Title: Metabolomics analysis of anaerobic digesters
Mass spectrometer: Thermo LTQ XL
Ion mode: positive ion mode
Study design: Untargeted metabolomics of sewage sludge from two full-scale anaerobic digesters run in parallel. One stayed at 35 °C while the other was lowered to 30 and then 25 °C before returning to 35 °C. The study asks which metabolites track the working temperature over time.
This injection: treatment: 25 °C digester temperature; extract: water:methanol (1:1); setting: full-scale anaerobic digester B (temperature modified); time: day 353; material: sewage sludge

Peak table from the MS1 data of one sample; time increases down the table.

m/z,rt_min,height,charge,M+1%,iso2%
478.817,8.34,5.5e4,2,51,-
467.301,8.34,4.7e4,2,54,-
468.353,8.34,3.9e4,2,49,-
477.766,8.34,2.5e4,-,-,-
431.273,8.34,2.5e4,2,51,-
146.094,8.34,1.3e4,-,-,-
590.426,8.34,1.1e4,-,-,-
73.076,8.34,1.0e4,-,-,-
482.405,8.34,8.9e3,-,-,-
60.044,8.36,3.7e5,-,-,-
232.174,8.36,2.4e4,-,-,-
266.157,8.36,1.7e4,-,-,-
493.823,8.36,1.7e4,-,-,-
165.109,8.37,1.1e5,1,9,-
501.332,8.37,2.1e4,-,-,-
114.091,8.37,1.4e4,-,-,-
422.268,8.37,9.3e3,-,-,-
204.141,8.37,8.9e3,-,-,-
164.114,8.39,3.6e4,-,-,-
441.737,8.39,1.7e4,-,-,-
515.836,8.39,1.6e4,2,56,-
268.103,8.39,1.4e4,-,-,-
478.268,8.39,1.4e4,-,-,-
483.358,8.39,1.2e4,-,-,-
505.372,8.39,1.2e4,-,-,-
243.287,8.39,9.0e3,-,-,-
129.102,8.39,8.4e3,-,-,-
231.170,8.40,2.8e5,-,-,-
490.365,8.40,3.6e4,2,49,-
164.117,8.40,1.6e4,-,-,-
326.067,8.40,1.3e4,-,-,-
401.275,8.40,1.1e4,-,-,-
123.095,8.40,8.6e3,-,-,-
140.001,8.42,1.6e5,-,-,-
500.830,8.42,3.7e4,-,-,-
325.073,8.42,1.4e4,-,-,-
488.230,8.42,1.0e4,-,-,-
105.042,8.42,8.8e3,-,-,-
286.119,8.43,1.8e4,-,-,-
685.486,8.43,1.5e4,-,-,-
444.280,8.43,1.2e4,-,-,-
306.264,8.43,1.1e4,-,-,-
350.207,8.43,1.1e4,-,-,-
60.057,8.43,9.1e3,-,-,-
60.044,8.46,3.6e5,-,-,-
118.086,8.46,6.9e4,-,-,-
489.314,8.46,4.2e4,-,-,-
212.087,8.46,1.1e4,-,-,-
492.843,8.46,8.7e3,-,-,-
512.379,8.48,2.7e4,2,64,-
522.843,8.48,2.5e4,2,57,-
453.286,8.48,2.5e4,2,48,-
463.303,8.48,1.2e4,-,-,-
164.171,8.48,9.6e3,-,-,-
117.113,8.49,1.1e5,-,-,-
499.778,8.49,2.8e4,2,56,-
537.848,8.51,1.1e4,-,-,-
510.244,8.51,1.0e4,-,-,-
288.120,8.51,9.5e3,-,-,-
297.991,8.51,8.7e3,-,-,-
88.075,8.52,5.5e4,-,-,-
463.750,8.52,1.7e4,-,-,-
314.280,8.52,1.4e4,-,-,-
512.328,8.52,1.0e4,-,-,-
129.102,8.52,9.9e3,-,-,-
411.322,8.52,9.8e3,-,-,-
391.284,8.52,9.5e3,-,-,-
222.005,8.52,9.2e3,-,-,-
300.131,8.52,8.8e3,-,-,-
489.816,8.54,1.9e4,2,58,-
401.276,8.54,1.3e4,-,-,-
281.149,8.54,9.9e3,-,-,-
431.774,8.54,9.4e3,-,-,-
200.139,8.54,8.5e3,-,-,-
268.097,8.55,2.8e4,-,-,-
544.856,8.55,2.2e4,2,44,-
336.192,8.55,1.2e4,-,-,-
474.214,8.55,1.2e4,-,-,-
153.090,8.57,6.8e4,-,-,-
302.207,8.57,3.9e4,-,-,-
511.327,8.57,3.8e4,-,-,-
155.087,8.57,2.5e4,-,-,-
387.260,8.57,8.7e3,-,-,-
333.042,8.58,7.9e4,1,10,-
475.298,8.58,1.9e4,-,-,-
370.998,8.58,1.8e4,-,-,-
522.293,8.58,1.8e4,2,35,-
398.002,8.58,1.1e4,-,-,-
350.069,8.60,5.6e4,-,-,-
534.392,8.60,1.7e4,-,-,-
532.256,8.60,1.3e4,-,-,-
556.907,8.60,1.1e4,-,-,-
138.938,8.60,9.6e3,-,-,-
544.858,8.61,1.7e4,2,56,-
411.322,8.61,9.4e3,-,-,-
521.791,8.63,3.3e4,1,19,-
332.218,8.63,3.1e4,-,-,-
205.097,8.63,2.1e4,-,-,-
325.073,8.63,1.7e4,-,-,-
320.258,8.64,4.2e5,1,17,-
511.828,8.64,2.0e4,-,-,-
566.870,8.64,2.0e4,-,-,-
286.120,8.64,1.8e4,-,-,-
485.763,8.64,1.2e4,-,-,-
498.772,8.64,1.2e4,-,-,-
223.107,8.64,9.5e3,-,-,-
286.107,8.66,1.3e4,-,-,-
223.108,8.66,1.1e4,-,-,-
508.277,8.66,1.1e4,-,-,-
533.340,8.67,2.8e4,2,69,-
543.804,8.67,2.3e4,-,-,-
120.080,8.69,1.2e4,-,-,-
348.290,8.70,5.6e4,1,22,-
578.418,8.70,1.3e4,-,-,-
123.094,8.70,1.1e4,-,-,-
253.118,8.70,1.0e4,-,-,-
105.042,8.70,1.0e4,-,-,-
141.005,8.70,8.5e3,-,-,-
166.086,8.72,2.1e5,1,8,-
316.223,8.72,3.5e4,1,27,-
497.311,8.72,2.3e4,-,-,-
455.347,8.72,1.7e4,-,-,-
60.044,8.73,3.3e5,-,-,-
126.021,8.73,2.8e4,-,-,-
507.776,8.73,1.7e4,-,-,-
229.154,8.73,1.6e4,-,-,-
588.882,8.73,1.2e4,-,-,-
130.108,8.76,3.9e4,-,-,-
510.319,8.76,1.1e4,-,-,-
60.044,8.78,3.4e5,-,-,-
64.015,8.78,2.7e5,-,-,-
253.085,8.78,2.2e4,-,-,-
519.826,8.78,1.3e4,-,-,-
544.307,8.78,1.2e4,-,-,-
507.328,8.78,1.1e4,-,-,-
555.853,8.79,1.2e4,-,-,-
497.813,8.79,1.0e4,-,-,-
293.128,8.79,1.0e4,-,-,-
140.002,8.81,2.0e5,-,-,-
165.109,8.81,5.7e4,-,-,-
217.154,8.81,5.6e4,-,-,-
286.106,8.81,2.1e4,-,-,-
288.118,8.81,1.5e4,-,-,-
610.896,8.81,1.2e4,-,-,-
114.091,8.81,1.1e4,-,-,-
124.087,8.81,1.0e4,-,-,-
565.818,8.82,1.5e4,2,90,-
101.071,8.84,1.0e5,-,-,-
555.353,8.84,2.8e4,2,75,-
318.202,8.84,2.0e4,-,-,-
204.141,8.84,1.0e4,-,-,-
530.290,8.84,9.3e3,-,-,-
207.159,8.84,8.4e3,-,-,-
519.324,8.85,2.9e4,-,-,-
104.992,8.85,1.8e4,-,-,-
312.264,8.85,1.0e4,-,-,-
126.022,8.87,1.4e4,-,-,-
136.940,8.88,9.6e4,-,-,-
364.284,8.88,2.9e4,-,-,-
268.097,8.88,2.0e4,-,-,-
288.117,8.88,1.3e4,-,-,-
403.255,8.88,8.9e3,-,-,-
81.988,8.90,3.1e4,-,-,-
598.295,8.90,1.1e4,-,-,-
60.044,8.91,3.5e5,-,-,-
64.015,8.91,2.5e5,-,-,-
364.091,8.91,1.2e4,-,-,-
280.129,8.91,9.0e3,-,-,-
132.102,8.93,3.5e5,-,-,-
140.002,8.93,2.0e5,-,-,-
235.074,8.93,6.6e4,-,-,-
587.830,8.93,2.6e4,2,63,-
237.123,8.93,2.1e4,-,-,-
373.244,8.93,1.7e4,-,-,-
178.125,8.93,1.7e4,-,-,-
611.355,8.93,1.5e4,-,-,-
199.180,8.93,1.1e4,-,-,-
406.202,8.93,1.1e4,-,-,-
98.975,8.93,9.7e3,-,-,-
577.365,8.94,1.7e4,2,95,-
306.264,8.94,1.0e4,-,-,-
541.337,8.96,2.5e4,-,-,-
165.109,8.97,5.9e4,-,-,-
273.030,8.97,1.4e4,-,-,-
64.015,8.99,2.9e5,-,-,-
325.073,8.99,2.3e4,-,-,-
204.141,8.99,2.1e4,-,-,-
288.191,8.99,1.9e4,-,-,-
620.308,8.99,1.8e4,2,46,-
60.057,8.99,1.4e4,-,-,-
153.032,8.99,1.3e4,-,-,-
551.802,8.99,1.2e4,-,-,-
563.351,8.99,1.2e4,-,-,-
398.003,8.99,1.0e4,-,-,-
60.349,8.99,9.0e3,-,-,-
599.379,9.00,2.6e4,-,-,-
573.816,9.00,1.4e4,-,-,-
529.789,9.00,1.1e4,-,-,-
77.071,9.00,9.0e3,-,-,-
181.028,9.03,1.9e5,-,-,-
165.109,9.03,5.8e4,-,-,-
286.120,9.03,2.0e4,-,-,-
198.950,9.05,8.8e3,-,-,-
60.044,9.06,3.1e5,-,-,-
609.844,9.06,1.8e4,-,-,-
140.002,9.08,2.6e5,-,-,-
621.393,9.08,1.8e4,2,64,-
221.095,9.08,9.6e3,-,-,-
268.099,9.09,1.1e4,-,-,-
98.975,9.09,1.0e4,-,-,-
104.107,9.09,9.1e3,-,-,-
584.279,9.09,8.7e3,-,-,-
123.091,9.11,3.2e5,-,-,-
164.106,9.11,1.5e4,-,-,-
610.346,9.11,1.2e4,-,-,-
233.149,9.12,7.7e4,-,-,-
595.829,9.12,1.1e4,-,-,-
390.300,9.14,1.8e4,-,-,-
289.113,9.14,1.5e4,-,-,-
59.066,9.14,1.1e4,-,-,-
297.991,9.15,2.6e4,-,-,-
631.857,9.15,1.7e4,-,-,-
392.316,9.17,4.1e4,1,27,-
86.096,9.17,3.3e4,-,-,-
178.125,9.17,1.7e4,-,-,-
455.349,9.17,1.6e4,-,-,-
275.110,9.17,1.2e4,-,-,-
585.364,9.17,1.1e4,-,-,-
642.323,9.17,1.1e4,-,-,-
411.321,9.17,9.8e3,-,-,-
213.934,9.17,9.5e3,-,-,-
304.187,9.17,8.8e3,-,-,-
499.373,9.17,8.7e3,-,-,-
64.015,9.18,3.5e5,-,-,-
170.128,9.18,5.9e4,-,-,-
164.106,9.18,1.7e4,-,-,-
306.264,9.18,1.0e4,-,-,-
60.044,9.20,3.9e5,-,-,-
117.113,9.21,7.6e4,-,-,-
346.163,9.22,1.1e4,-,-,-
179.035,9.22,1.1e4,-,-,-
104.992,9.24,2.2e4,-,-,-
335.110,9.24,2.2e4,-,-,-
319.136,9.24,1.7e4,-,-,-
203.139,9.25,1.5e5,1,13,-
165.109,9.25,5.4e4,-,-,-
199.039,9.25,4.3e4,-,-,-
286.106,9.25,2.9e4,-,-,-
200.026,9.25,1.4e4,-,-,-
200.019,9.25,1.2e4,-,-,-
200.027,9.25,1.2e4,-,-,-
286.120,9.27,2.5e4,-,-,-
643.406,9.27,1.8e4,2,63,-
664.336,9.27,1.6e4,-,-,-
204.016,9.27,1.6e4,-,-,-
653.871,9.27,1.2e4,2,94,-
237.979,9.27,1.2e4,-,-,-
309.098,9.28,1.1e4,-,-,-
286.099,9.28,1.1e4,-,-,-
268.103,9.30,2.4e4,-,-,-
336.253,9.31,7.4e4,1,25,-
607.377,9.31,1.3e4,-,-,-
391.284,9.31,1.1e4,-,-,-
158.984,9.31,1.1e4,-,-,-
325.073,9.33,4.2e4,-,-,-
182.081,9.33,4.0e4,-,-,-
359.229,9.33,1.9e4,-,-,-
222.005,9.33,1.7e4,-,-,-
338.967,9.33,1.1e4,-,-,-
223.107,9.33,1.0e4,-,-,-
665.921,9.33,9.8e3,-,-,-
414.321,9.33,8.8e3,-,-,-
170.128,9.34,9.1e4,-,-,-
158.996,9.36,1.1e5,-,-,-
96.921,9.37,1.3e4,-,-,-
164.115,9.37,8.4e3,-,-,-
379.137,9.39,2.7e4,-,-,-
363.162,9.39,1.0e4,-,-,-
206.046,9.39,1.0e4,-,-,-
164.106,9.40,2.4e4,-,-,-
675.883,9.40,1.2e4,2,75,-
653.872,9.40,1.1e4,-,-,-
639.855,9.40,1.1e4,-,-,-
365.157,9.40,8.6e3,-,-,-
384.082,9.42,2.3e4,-,-,-
629.391,9.42,1.1e4,-,-,-
177.142,9.42,9.8e3,-,-,-
345.213,9.42,9.7e3,-,-,-
240.999,9.43,2.0e4,-,-,-
330.042,9.43,1.9e4,-,-,-
309.099,9.43,1.6e4,-,-,-
144.982,9.43,8.9e3,-,-,-
60.044,9.45,3.6e5,-,-,-
326.066,9.45,2.8e4,-,-,-
260.044,9.45,2.3e4,-,-,-
98.975,9.45,1.1e4,-,-,-
158.987,9.45,8.7e3,-,-,-
178.125,9.46,3.1e4,-,-,-
179.048,9.46,3.1e4,-,-,-
256.964,9.46,1.7e4,-,-,-
246.144,9.46,1.2e4,-,-,-
665.420,9.46,1.1e4,-,-,-
198.950,9.46,1.0e4,-,-,-
139.991,9.46,9.5e3,-,-,-
64.015,9.48,3.8e5,-,-,-
136.940,9.48,3.6e5,-,-,-
88.075,9.48,8.1e4,-,-,-
256.973,9.48,3.4e4,-,-,-
479.276,9.48,2.3e4,-,-,-
348.053,9.48,1.7e4,-,-,-
435.251,9.48,1.4e4,-,-,-
524.306,9.48,1.3e4,-,-,-
158.986,9.48,1.1e4,-,-,-
362.026,9.48,1.1e4,-,-,-
324.062,9.48,9.6e3,-,-,-
74.096,9.49,1.2e5,-,-,-
398.002,9.49,1.1e4,-,-,-
338.968,9.49,1.0e4,-,-,-
219.017,9.51,1.1e5,-,-,-
354.941,9.51,1.7e4,-,-,-
320.181,9.51,9.7e3,-,-,-
317.219,9.51,8.8e3,-,-,-
158.996,9.52,9.7e4,-,-,-
326.068,9.52,3.6e4,-,-,-
112.895,9.52,2.7e4,-,-,-
268.097,9.52,2.7e4,-,-,-
286.107,9.52,2.6e4,-,-,-
164.114,9.52,1.9e4,-,-,-
60.044,9.54,3.5e5,-,-,-
196.952,9.54,1.3e5,-,-,-
81.988,9.54,5.0e4,-,-,-
325.073,9.54,5.0e4,-,-,-
150.058,9.54,3.6e4,-,-,-
294.929,9.54,2.8e4,-,-,-
288.118,9.54,2.0e4,-,-,-
310.092,9.54,1.4e4,-,-,-
651.404,9.54,1.3e4,-,-,-
324.992,9.54,1.1e4,-,-,-
192.141,9.55,6.6e4,-,-,-
218.033,9.55,4.9e4,-,-,-
145.108,9.55,2.4e4,-,-,-
364.285,9.57,8.2e4,1,27,-
138.938,9.57,3.3e4,-,-,-
164.106,9.57,2.7e4,-,-,-
278.955,9.57,2.5e4,-,-,-
316.986,9.57,1.9e4,-,-,-
104.107,9.57,1.6e4,-,-,-
218.943,9.57,1.2e4,-,-,-
213.934,9.57,1.1e4,-,-,-
304.063,9.57,9.0e3,-,-,-
423.162,9.58,2.2e4,-,-,-
240.999,9.58,1.9e4,-,-,-
207.159,9.58,9.4e3,-,-,-
136.940,9.60,3.7e5,-,-,-
430.302,9.60,2.7e4,-,-,-
480.280,9.60,9.8e3,-,-,-
77.071,9.60,8.9e3,-,-,-
382.029,9.60,8.8e3,-,-,-
64.015,9.61,3.8e5,-,-,-
165.109,9.61,8.8e4,-,-,-
101.071,9.61,7.0e4,-,-,-
180.978,9.61,3.7e4,-,-,-
158.012,9.61,3.3e4,-,-,-
287.036,9.61,2.7e4,-,-,-
237.090,9.61,1.1e4,-,-,-
214.084,9.61,1.0e4,-,-,-
83.060,9.61,8.7e3,-,-,-
98.919,9.61,8.4e3,-,-,-
219.134,9.63,6.2e4,-,-,-
467.188,9.63,1.4e4,-,-,-
114.893,9.63,9.5e3,-,-,-
220.075,9.63,8.6e3,-,-,-
269.102,9.63,8.6e3,-,-,-
719.912,9.64,1.3e4,2,70,-
223.075,9.64,1.1e4,-,-,-
697.898,9.64,1.1e4,-,-,-
104.992,9.66,2.6e4,-,-,-
274.176,9.66,2.2e4,-,-,-
105.042,9.66,1.3e4,-,-,-
290.171,9.66,1.1e4,-,-,-
262.981,9.66,1.0e4,-,-,-
200.018,9.66,8.6e3,-,-,-
203.139,9.67,1.5e5,-,-,-
362.269,9.67,3.4e4,-,-,-
568.332,9.67,1.2e4,-,-,-
96.922,9.67,1.2e4,-,-,-
324.062,9.67,1.2e4,-,-,-
315.031,9.67,1.1e4,-,-,-
166.114,9.67,9.7e3,-,-,-
120.966,9.69,1.2e5,-,-,-
158.986,9.69,8.6e3,-,-,-
286.124,9.70,1.6e4,-,-,-
60.044,9.72,3.5e5,-,-,-
567.328,9.72,2.3e4,-,-,-
346.052,9.72,1.1e4,-,-,-
222.152,9.72,1.0e4,-,-,-
118.086,9.73,3.2e5,-,-,-
268.098,9.73,3.1e4,-,-,-
178.125,9.73,3.0e4,-,-,-
221.095,9.73,1.1e4,-,-,-
